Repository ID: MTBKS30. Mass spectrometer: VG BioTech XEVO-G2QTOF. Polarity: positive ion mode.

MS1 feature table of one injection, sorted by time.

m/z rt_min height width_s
558.096 12.50 8.5e2 3
559.098 12.50 7.2e2 2
354.414 12.50 5.3e2 1
559.105 12.52 5.7e2 0
559.095 12.53 7.5e2 1
234.964 12.53 6.4e2 3
236.964 12.53 5.4e2 5
558.091 12.53 5.8e2 1
224.166 12.54 7.5e2 1
289.145 12.54 7.8e2 1
236.962 12.54 5.8e2 1
245.116 12.55 1.4e3 18
335.199 12.55 6.3e2 5
130.163 12.58 7.3e2 1
224.164 12.58 6.2e2 2
146.981 12.58 1.5e3 5
171.151 12.59 5.5e2 2
289.146 12.59 6.5e2 1
130.160 12.60 9.0e2 7
153.139 12.60 1.5e3 5
289.137 12.60 5.4e2 1
202.181 12.60 6.0e2 1
124.088 12.60 5.6e2 2
202.177 12.61 6.3e2 1
254.155 12.62 6.5e2 5
234.963 12.62 5.9e2 4
112.088 12.63 6.9e2 4
349.178 12.63 5.7e2 4
104.107 12.64 9.6e2 8
289.138 12.64 5.4e2 1
236.964 12.65 6.3e2 3
224.165 12.65 8.3e2 7
202.180 12.65 6.9e2 3
234.965 12.66 5.4e2 1
153.138 12.68 5.9e2 4
335.200 12.68 5.5e2 6
153.143 12.68 6.6e2 1
153.141 12.72 5.4e2 2
365.174 12.72 5.7e2 3
224.165 12.72 5.9e2 1
234.965 12.73 5.9e2 4
102.129 12.74 1.2e3 3
224.165 12.74 5.5e2 2
289.144 12.74 6.7e2 5
236.963 12.75 5.5e2 2
171.150 12.75 6.4e2 1
124.088 12.76 6.5e2 8
349.180 12.76 5.1e2 3
284.913 12.77 1.3e3 0
251.139 12.77 9.1e2 1
391.047 12.77 8.2e2 1
169.048 12.77 5.5e2 1
142.123 12.77 1.6e3 1
433.148 12.77 1.2e3 1
110.009 12.77 1.0e3 1
933.623 12.77 9.2e2 1
142.088 12.77 7.7e2 1
335.079 12.77 7.4e2 1
393.050 12.77 6.8e2 1
251.145 12.77 5.9e2 1
933.634 12.78 1.3e3 1
425.160 12.78 1.1e3 1
956.707 12.78 9.7e2 1
144.990 12.78 9.6e2 0
337.093 12.78 8.8e2 1
365.159 12.78 7.3e2 1
911.660 12.78 7.2e2 1
125.974 12.78 6.7e2 0
411.107 12.78 6.2e2 1
409.182 12.78 6.0e2 1
138.056 12.78 5.5e2 1
445.049 12.78 1.1e3 0
393.061 12.78 9.4e2 0
392.046 12.78 6.3e2 1
449.121 12.78 5.5e2 1
85.030 12.78 5.3e2 1
178.992 12.78 1.2e3 2
449.110 12.78 1.1e3 2
145.051 12.78 6.6e2 1
353.087 12.78 6.4e2 1
354.934 12.78 1.3e3 2
648.217 12.78 1.1e3 2
203.564 12.78 7.6e2 1
343.928 12.78 6.6e2 1
355.935 12.78 6.5e2 1
127.040 12.79 6.4e2 1
343.923 12.79 6.3e2 1
278.019 12.79 5.9e2 1
220.540 12.79 1.1e3 1
313.906 12.79 1.0e3 2
160.026 12.79 7.8e2 1
484.291 12.79 6.9e2 2
399.048 12.79 5.5e2 1
143.982 12.79 8.2e2 1
257.939 12.79 7.3e2 1
94.046 12.79 1.8e3 2
182.023 12.79 5.8e2 1
200.027 12.79 5.6e2 2
130.050 12.79 1.4e3 3
181.990 12.79 1.1e3 2
